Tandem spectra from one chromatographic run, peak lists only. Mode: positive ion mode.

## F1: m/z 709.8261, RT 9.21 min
mass/charge I
365.134 1000
366.136 275
117.087 115
99.076 76
115.073 65
233.173 57
367.144 52
175.132 49
505.334 44
544.495 36
337.109 34
166.120 33
187.111 30
291.219 26
215.156 26
561.374 26
201.127 24
300.679 24
177.109 23
188.099 23
389.248 23
157.115 22
242.841 22
557.348 21
369.268 21
545.360 20
271.144 20
362.238 20

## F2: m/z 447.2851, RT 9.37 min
mass/charge I
447.282 1000
165.087 242
315.089 138
444.340 116
138.093 105
445.222 102
235.250 99
188.036 98
356.316 86
444.303 86
445.272 85
259.040 83
179.059 80
389.155 80
214.123 75
161.098 73
125.064 72
136.090 70
197.126 70
201.055 68
205.117 67
259.202 66
428.349 63
343.150 62
137.128 61
213.137 61
390.168 53

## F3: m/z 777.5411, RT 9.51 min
mass/charge I
337.103 1000
175.128 569
117.086 511
463.317 320
233.169 222
338.107 215
115.071 211
157.123 159
133.079 159
429.267 108
277.195 102
159.133 94
407.305 94
737.489 93
349.247 92
681.442 90
147.101 84
197.115 76
563.378 76
603.398 76
531.885 74
215.150 72
408.313 69
321.198 68
403.260 68
539.858 66
463.370 66
432.295 64

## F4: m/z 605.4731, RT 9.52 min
mass/charge I
605.472 1000
307.221 197
321.237 126
322.246 46
308.222 45
309.116 16
505.335 13
352.247 9
603.420 8
151.094 8
523.342 7
189.160 7
603.460 7
195.137 7
302.807 7
365.117 7
149.126 7
337.106 7
301.220 7
163.165 7
234.170 7
603.787 6
315.307 6
373.205 6
217.186 6
334.206 6
602.884 6
119.081 6

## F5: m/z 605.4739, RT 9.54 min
mass/charge I
605.473 1000
307.223 218
321.238 149
308.227 46
322.244 42
603.412 12
117.086 12
177.108 12
365.144 11
337.097 7
447.298 7
463.310 7
507.327 7
175.130 7
313.238 6
435.308 6
245.850 6
381.120 6
389.258 6
135.104 6
173.127 6
309.119 6
579.365 6
103.994 5
309.229 5
115.074 5
292.199 5
201.119 5

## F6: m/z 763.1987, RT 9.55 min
mass/charge I
175.130 1000
233.171 941
117.085 470
337.098 273
761.573 262
147.097 239
195.114 181
115.071 174
365.132 157
291.212 156
445.226 149
562.343 139
103.081 135
399.270 133
756.493 132
383.252 127
571.358 125
744.465 125
205.139 124
227.146 124
625.735 120
373.276 119
337.219 118
511.348 116
760.571 116
761.239 113
144.076 112
157.101 112

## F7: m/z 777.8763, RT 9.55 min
mass/charge I
175.129 1000
337.102 787
233.171 632
117.088 473
465.368 323
157.119 321
133.081 234
184.073 227
115.070 202
101.091 180
621.418 174
191.125 173
447.287 160
159.136 157
291.213 151
273.198 140
331.227 139
349.261 138
135.097 136
425.308 132
775.588 132
299.725 125
134.088 117
437.238 114
481.265 113
487.337 109
338.111 107
239.133 106

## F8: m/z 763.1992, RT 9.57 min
mass/charge I
175.131 1000
337.101 502
157.119 466
233.175 423
177.110 369
291.215 264
761.550 259
184.074 244
447.280 236
117.086 234
99.080 218
133.082 215
115.073 166
465.348 161
459.276 146
720.497 143
349.257 142
285.161 136
389.242 132
445.224 130
215.155 126
763.206 125
186.133 122
637.420 118
327.193 114
202.148 109
741.494 109
447.337 108

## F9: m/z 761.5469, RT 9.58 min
mass/charge I
175.128 1000
337.104 539
157.118 499
233.172 409
445.232 378
117.087 303
217.173 296
291.225 292
177.113 258
634.431 247
447.289 229
448.289 204
115.071 194
215.163 187
234.175 184
159.135 167
99.074 164
446.234 164
173.114 152
427.285 151
693.564 148
604.425 146
463.812 143
103.070 139
186.125 138
477.854 135
417.240 127
545.379 125

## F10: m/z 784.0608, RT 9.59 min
mass/charge I
233.171 1000
175.129 920
117.086 702
157.118 656
291.216 585
186.120 518
115.071 461
215.146 425
621.418 412
389.249 352
159.134 306
784.058 302
563.376 300
679.458 286
447.294 277
407.301 271
505.333 266
244.163 260
309.226 222
331.220 222
99.075 215
273.182 201
738.511 170
503.317 163
101.092 161
302.202 159
622.425 153
425.310 143

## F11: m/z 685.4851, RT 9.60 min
mass/charge I
117.086 1000
175.131 726
233.174 599
313.273 560
133.083 381
115.070 363
157.119 335
664.621 295
393.211 286
239.232 285
625.377 244
447.293 225
205.142 211
496.355 192
682.614 188
291.219 183
389.249 181
87.039 179
682.649 178
177.115 175
451.253 167
366.134 162
101.091 160
282.282 160
506.338 158
678.468 153
665.619 148
424.375 147

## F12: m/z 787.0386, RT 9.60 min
mass/charge I
447.290 1000
787.038 982
389.254 722
175.130 712
365.131 633
233.173 565
563.379 516
505.328 481
186.120 480
784.059 446
784.566 435
621.414 433
157.118 408
291.214 367
117.087 353
244.167 350
273.186 328
448.285 320
215.139 284
785.067 273
679.452 259
445.227 249
133.082 247
115.070 238
737.510 225
619.399 206
331.222 204
503.312 202

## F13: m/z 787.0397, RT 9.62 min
mass/charge I
787.038 1000
157.119 472
447.292 461
175.129 437
505.333 412
233.174 395
784.564 394
679.461 348
186.122 323
215.141 293
563.373 289
389.249 273
115.072 245
737.500 243
621.415 225
331.217 220
785.060 215
244.162 211
191.125 203
291.216 193
302.211 191
506.334 186
680.471 181
619.403 180
622.426 175
365.137 171
337.101 169
215.164 167

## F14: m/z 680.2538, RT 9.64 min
mass/charge I
365.135 1000
337.103 452
366.139 193
338.108 92
367.138 44
175.128 14
233.172 11

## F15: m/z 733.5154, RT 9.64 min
mass/charge I
175.130 1000
233.172 654
117.087 514
291.213 406
115.072 309
157.121 282
505.318 189
133.081 183
205.139 179
177.108 169
166.125 156
609.379 151
147.100 134
176.132 128
159.132 124
158.120 112
197.109 100
215.158 100
491.319 99
551.342 95
548.354 93
231.157 93
234.175 92
421.247 92
297.190 89
425.309 89
467.813 89
365.251 88

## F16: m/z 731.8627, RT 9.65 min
mass/charge I
175.130 1000
233.172 515
157.119 377
117.088 354
99.076 325
337.102 321
291.218 308
115.072 241
159.133 222
365.133 184
177.109 176
653.397 176
133.084 171
651.426 165
282.208 160
191.122 158
234.177 157
711.460 147
173.122 141
175.104 140
678.463 140
407.301 140
340.295 138
101.055 133
447.286 133
456.311 131
164.922 128
339.282 127

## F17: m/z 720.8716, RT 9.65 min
mass/charge I
175.131 1000
233.172 741
117.087 423
505.331 412
291.215 373
447.287 306
349.255 294
159.135 294
563.371 228
389.264 226
157.118 225
679.454 224
99.075 220
234.176 203
191.122 164
235.158 156
360.740 142
622.415 140
101.091 138
621.414 137
137.101 132
619.401 132
465.337 131
215.161 130
302.208 123
177.133 120
186.119 119
651.445 116

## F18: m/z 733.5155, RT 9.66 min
mass/charge I
175.130 1000
117.088 686
233.173 407
291.215 356
157.119 320
191.126 267
365.135 223
115.071 217
599.436 209
133.085 162
549.363 161
447.299 158
273.207 147
505.331 141
679.462 134
234.176 132
363.190 128
337.107 121
349.255 120
371.223 116
99.075 112
411.293 108
576.868 107
195.122 106
101.093 105
297.193 105
421.233 104
607.410 102

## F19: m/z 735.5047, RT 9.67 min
mass/charge I
175.130 1000
233.173 769
117.087 546
157.119 462
599.431 401
177.110 291
215.159 260
133.083 243
607.399 240
87.040 211
309.229 193
349.258 186
99.074 184
407.300 176
273.180 167
637.422 162
249.171 152
238.150 150
433.284 143
365.134 135
563.376 135
137.103 135
115.070 132
723.479 129
735.508 128
291.219 123
283.171 120
235.153 116

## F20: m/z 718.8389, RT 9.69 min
mass/charge I
175.130 1000
233.172 558
117.088 301
115.071 272
447.294 229
291.215 188
157.118 185
505.329 173
234.175 170
407.302 151
99.077 149
176.134 141
133.081 138
563.383 138
215.158 137
389.245 119
349.262 116
680.477 116
177.109 108
621.406 107
184.069 103
197.113 101
147.098 98
679.461 98
616.467 97
309.227 90
273.182 88
600.423 87

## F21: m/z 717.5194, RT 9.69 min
mass/charge I
175.130 1000
233.171 545
117.086 522
291.216 297
157.118 291
115.072 285
215.156 188
599.436 185
349.257 174
159.135 130
176.133 126
297.185 120
558.417 119
177.113 116
717.518 109
715.531 109
563.383 108
365.133 94
659.457 93
389.275 90
367.274 89
133.080 87
697.427 86
483.352 86
591.364 85
714.539 85
363.195 82
505.327 81

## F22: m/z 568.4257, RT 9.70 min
mass/charge I
157.098 1000
145.097 910
119.080 808
173.130 732
187.145 679
133.096 604
105.066 604
209.126 600
197.132 595
159.113 575
131.083 562
183.115 530
195.112 511
171.113 498
147.113 406
217.153 396
476.361 392
156.089 377
169.102 374
160.119 371
323.233 363
158.105 361
199.144 360
175.145 352
135.114 351
240.182 343
143.082 336
196.118 330

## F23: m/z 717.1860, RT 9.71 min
mass/charge I
233.172 1000
175.130 991
117.085 712
157.119 502
291.213 445
99.074 236
465.344 232
195.147 230
541.392 222
447.286 207
389.246 198
427.278 185
215.164 183
679.461 169
563.365 166
234.175 165
263.188 161
137.103 156
419.256 151
273.204 150
349.259 147
341.215 142
599.433 133
505.332 130
483.344 128
87.040 125
133.082 124
580.376 123

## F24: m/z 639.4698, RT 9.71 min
mass/charge I
175.131 1000
157.119 664
233.173 639
117.085 313
377.214 268
491.311 258
239.141 256
115.071 245
337.103 235
176.131 213
309.223 181
505.324 179
133.076 167
186.119 162
389.249 161
493.294 159
99.075 157
621.424 150
297.191 150
438.793 146
490.303 144
609.395 144
332.209 143
118.092 142
287.834 138
409.293 135
177.110 132
563.377 129

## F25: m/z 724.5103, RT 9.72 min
mass/charge I
337.102 1000
175.130 430
233.172 281
679.454 277
117.088 255
291.210 173
505.331 168
621.419 161
447.288 155
157.120 145
302.207 142
563.376 134
389.252 108
722.821 102
722.473 95
313.205 95
215.158 94
564.381 80
306.204 78
722.142 74
177.108 72
338.104 71
390.251 70
622.416 67
365.137 64
409.260 63
561.356 62
115.072 61

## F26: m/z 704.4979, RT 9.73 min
mass/charge I
365.134 1000
117.087 132
233.173 121
366.135 104
175.129 103
115.070 81
337.104 70
99.076 61
157.124 57
133.085 42
177.112 37
291.219 36
337.219 34
163.076 26
87.039 20
239.146 20
471.311 20
681.444 19
444.308 19
298.187 18
172.107 18
434.787 18
702.830 18
479.283 18
302.721 16
407.300 16
275.107 16
319.161 16

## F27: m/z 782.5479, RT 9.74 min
mass/charge I
175.131 1000
233.172 856
117.088 614
291.216 396
337.103 391
115.071 346
157.119 300
563.374 281
679.460 271
159.134 264
447.288 233
191.125 223
389.255 222
505.340 196
176.136 194
133.084 191
753.494 183
267.177 180
251.183 153
622.430 144
737.499 140
621.424 138
99.075 134
186.120 131
487.323 131
307.206 127
77.035 121
328.767 120

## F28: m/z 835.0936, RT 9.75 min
mass/charge I
117.087 1000
175.128 829
233.172 663
157.117 425
215.142 297
291.214 251
115.071 246
186.123 237
835.101 233
665.444 217
215.163 205
237.156 202
331.245 200
607.418 193
299.727 192
191.124 185
563.379 185
491.323 179
505.331 171
309.229 170
264.178 153
549.363 152
723.480 152
159.135 148
621.433 146
360.241 140
718.526 138
295.194 138

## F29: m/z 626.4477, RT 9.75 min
mass/charge I
175.130 1000
233.174 655
117.087 426
177.111 395
447.293 274
157.119 266
621.430 263
563.373 239
505.334 237
623.385 225
565.353 208
407.299 190
333.188 186
342.218 186
186.117 173
622.420 164
99.077 150
391.224 150
449.267 148
214.136 147
390.255 142
215.143 139
549.362 139
205.140 133
133.082 129
173.117 127
425.308 127
507.310 125

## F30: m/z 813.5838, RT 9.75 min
mass/charge I
175.129 1000
233.174 780
117.089 406
291.213 400
813.584 306
157.121 305
234.176 267
621.418 267
133.084 256
244.165 252
186.121 244
389.257 223
407.298 221
176.131 209
505.326 182
679.462 178
737.512 177
158.121 173
99.076 170
159.133 169
177.109 153
563.373 151
115.069 139
425.307 139
215.163 127
309.220 121
616.456 120
795.552 117

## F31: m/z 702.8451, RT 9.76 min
mass/charge I
365.136 1000
175.130 617
233.174 422
117.087 336
291.214 231
163.070 219
176.133 180
157.119 176
103.072 157
267.169 151
177.112 149
337.099 146
205.138 131
260.152 131
301.219 123
563.375 121
653.410 118
206.145 116
133.080 114
230.150 112
159.130 107
231.149 102
367.264 102
297.194 101
438.319 92
371.235 86
485.333 86
385.248 84

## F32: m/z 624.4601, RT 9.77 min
mass/charge I
175.130 1000
233.171 511
157.118 486
117.085 401
505.334 376
621.418 344
447.282 225
337.099 209
563.375 203
331.213 201
419.258 197
99.077 182
177.110 178
367.273 175
273.208 174
115.072 170
349.259 169
521.325 169
443.285 167
291.211 164
565.349 158
363.202 156
231.120 154
188.108 151
482.271 149
215.139 147
387.234 146
137.091 146

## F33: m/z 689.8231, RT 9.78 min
mass/charge I
313.272 1000
117.085 608
175.130 514
233.171 491
291.217 405
157.120 343
609.378 233
449.272 219
604.427 191
365.137 184
331.290 178
115.072 175
177.108 171
533.346 157
337.096 149
565.355 141
507.324 140
89.057 136
173.112 131
579.385 120
651.415 120
263.164 117
463.305 116
235.152 113
610.381 113
176.135 113
256.153 113
358.297 113

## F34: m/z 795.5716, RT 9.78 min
mass/charge I
175.129 1000
117.086 520
233.175 506
157.120 490
291.221 366
133.081 299
177.112 286
159.135 207
349.254 205
115.069 202
215.162 188
99.076 179
599.439 177
381.249 164
191.127 122
407.286 120
488.336 118
222.876 110
622.435 110
234.173 108
273.202 103
186.122 102
583.394 102
147.103 101
418.266 99
244.163 99
625.805 97
278.712 94

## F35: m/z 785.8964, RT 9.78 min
mass/charge I
233.172 1000
117.088 547
133.081 391
115.073 276
175.130 273
157.117 258
191.128 258
159.131 240
291.214 232
505.333 228
680.468 228
463.289 186
176.132 178
783.856 175
445.226 170
215.159 170
234.177 167
235.154 165
748.531 165
177.110 162
239.145 161
407.298 158
784.202 158
406.753 157
215.136 155
147.101 154
562.366 154
753.517 147

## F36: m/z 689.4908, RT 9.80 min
mass/charge I
313.273 1000
175.129 766
117.088 752
233.171 314
157.119 299
116.077 238
99.075 225
177.108 219
365.136 209
687.527 200
291.215 184
239.230 176
133.082 167
377.209 161
159.137 155
361.208 145
446.293 144
176.798 138
345.184 138
158.124 138
216.925 136
349.247 135
310.200 133
282.210 132
392.756 130
593.379 130
621.413 130
157.095 124

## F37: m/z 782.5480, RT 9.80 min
mass/charge I
233.172 1000
175.130 994
157.120 809
117.087 589
115.071 526
133.080 440
177.108 303
244.163 225
291.217 215
349.256 210
234.173 207
235.153 204
173.114 197
407.296 175
563.371 168
637.415 168
621.423 163
297.184 156
780.521 154
99.074 152
371.237 145
176.143 132
267.179 132
483.861 130
505.342 128
87.038 127
483.371 126
583.897 126

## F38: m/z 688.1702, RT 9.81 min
mass/charge I
175.130 1000
233.172 782
117.088 699
157.118 683
313.273 591
239.146 296
391.225 250
291.217 247
349.258 234
133.082 206
177.111 191
234.171 183
115.071 181
407.293 176
447.291 176
159.135 159
273.207 157
648.462 153
667.420 152
108.082 147
653.419 146
685.497 144
186.122 141
521.304 141
251.174 139
239.228 132
576.351 128
241.168 126

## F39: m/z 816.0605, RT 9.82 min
mass/charge I
816.059 1000
175.130 614
186.119 571
813.579 537
233.172 474
447.290 467
621.416 399
117.087 398
563.376 390
244.165 334
814.081 315
679.461 280
291.214 271
737.498 258
215.144 257
813.080 256
273.183 236
157.118 233
505.338 218
389.247 208
331.216 203
115.073 202
795.546 201
302.207 194
448.293 184
206.138 171
159.136 151
622.414 150

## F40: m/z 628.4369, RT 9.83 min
mass/charge I
333.239 1000
321.236 649
233.170 435
115.072 409
563.372 343
447.294 291
389.249 271
175.127 260
391.231 243
157.117 237
244.161 232
334.240 196
623.396 186
333.179 185
505.334 183
331.203 172
216.127 171
449.260 169
262.223 166
497.313 165
117.085 155
447.241 155
279.227 153
371.098 148
621.405 145
157.101 131
584.874 130
507.311 129

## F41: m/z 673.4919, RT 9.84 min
mass/charge I
337.102 1000
175.130 417
117.087 410
115.071 402
233.170 365
157.119 238
291.213 222
133.081 176
338.102 112
579.365 107
516.377 99
535.344 92
89.053 86
234.167 75
327.199 73
477.298 72
163.074 71
151.080 69
379.259 67
587.419 66
485.311 65
177.109 64
532.388 63
339.107 63
343.149 63
465.344 61
221.133 60
87.039 59

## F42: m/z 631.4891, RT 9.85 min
mass/charge I
333.237 1000
321.237 513
631.490 364
334.237 269
629.427 197
629.750 106
322.240 72
389.250 71
335.251 65
365.123 61
337.105 59
323.246 46
575.328 43
563.386 42
224.167 41
117.086 40
217.098 40
321.283 40
237.132 39
496.787 37
607.384 37
629.487 37
380.737 37
571.840 35
458.972 33
621.430 32
323.696 31
439.270 31

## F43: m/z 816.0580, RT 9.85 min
mass/charge I
816.060 1000
813.580 583
175.128 536
117.088 500
233.174 424
157.119 369
186.120 334
505.331 328
215.144 307
447.292 301
244.165 296
389.253 296
621.413 290
563.368 283
291.214 281
813.088 273
115.071 239
814.091 235
737.498 219
679.454 218
622.422 200
302.205 187
331.214 187
448.294 156
197.115 155
506.340 149
264.176 148
349.266 124

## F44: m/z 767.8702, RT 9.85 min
mass/charge I
175.130 1000
233.172 770
133.082 516
157.119 357
117.086 334
291.214 307
115.072 261
177.108 220
215.163 213
159.133 195
281.196 177
118.091 159
447.295 156
349.258 155
767.873 147
353.233 147
419.259 136
223.137 128
210.111 122
327.204 114
631.487 114
337.107 111
99.083 106
620.416 106
736.487 106
359.209 103
339.229 100
363.188 100

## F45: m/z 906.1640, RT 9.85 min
mass/charge I
175.129 1000
233.174 795
906.161 784
157.120 755
117.084 513
244.161 474
115.070 422
302.204 412
159.132 402
574.400 315
405.246 311
186.124 283
339.222 266
215.137 261
89.054 248
418.794 248
441.286 248
270.702 246
447.290 245
87.042 244
632.452 244
407.301 241
465.340 235
621.433 231
161.115 229
103.067 228
262.201 225
748.533 225

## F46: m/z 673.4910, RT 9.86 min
mass/charge I
337.102 1000
175.130 592
233.171 562
117.087 537
291.212 194
338.105 184
157.120 166
133.082 157
365.142 116
163.072 107
234.175 104
115.069 102
177.111 98
338.340 98
356.231 95
563.392 92
149.055 92
477.298 85
215.143 84
365.252 84
671.458 83
305.151 78
565.352 76
479.273 75
579.369 75
491.310 73
521.322 71
387.226 70

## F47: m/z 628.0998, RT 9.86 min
mass/charge I
333.238 1000
321.239 378
233.171 361
175.129 257
117.087 245
447.279 174
331.206 149
244.162 138
448.300 132
563.371 124
293.243 123
177.111 122
621.410 114
159.135 113
279.228 102
338.104 99
273.177 97
407.296 96
157.120 95
333.183 92
391.224 92
623.391 84
133.081 84
505.331 81
115.073 77
449.283 75
337.107 74
505.836 73

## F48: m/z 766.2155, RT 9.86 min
mass/charge I
117.087 1000
175.131 919
233.172 916
157.119 808
291.214 511
99.077 344
215.159 317
133.081 214
147.098 200
337.104 200
177.109 192
297.190 187
667.424 184
176.134 183
385.243 178
216.132 155
239.137 149
451.273 146
115.072 145
764.539 145
178.115 143
480.824 141
709.459 136
341.214 134
623.402 132
625.373 131
681.410 131
159.136 131

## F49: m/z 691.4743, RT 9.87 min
mass/charge I
117.086 1000
233.172 704
175.127 468
157.119 466
115.069 334
313.271 331
99.076 258
505.331 231
447.290 221
291.220 204
331.208 165
534.334 163
653.401 146
563.362 140
133.085 135
215.144 132
418.257 122
679.454 119
177.110 117
349.254 116
234.172 113
87.047 111
523.318 111
314.277 108
349.191 108
137.102 106
525.333 106
407.222 102

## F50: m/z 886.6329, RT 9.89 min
mass/charge I
886.632 1000
117.087 898
175.131 565
233.172 531
273.185 445
884.153 419
115.072 401
99.077 292
157.122 290
244.159 248
535.341 241
215.160 226
259.167 215
651.428 188
884.662 187
186.122 178
270.706 166
884.578 161
883.635 159
350.258 153
530.388 152
159.138 147
299.729 138
101.090 132
415.823 132
263.189 130
230.151 122
380.274 122

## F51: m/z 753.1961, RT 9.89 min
mass/charge I
175.131 1000
233.173 906
117.087 523
157.118 418
115.071 376
133.083 363
291.212 363
159.132 348
177.109 339
99.077 330
349.260 289
623.400 239
195.110 187
274.170 178
87.040 177
521.345 169
118.089 165
283.176 165
327.201 161
129.087 159
479.284 158
176.136 155
483.321 155
313.197 152
741.461 149
526.855 149
299.727 147
590.368 141

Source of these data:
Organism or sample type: Mus musculus
Mass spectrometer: maXis
Sample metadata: strain: C57BL/6NHsd; material: feces
Data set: Letrozole Treated Mice Fecal Metabolome
MassIVE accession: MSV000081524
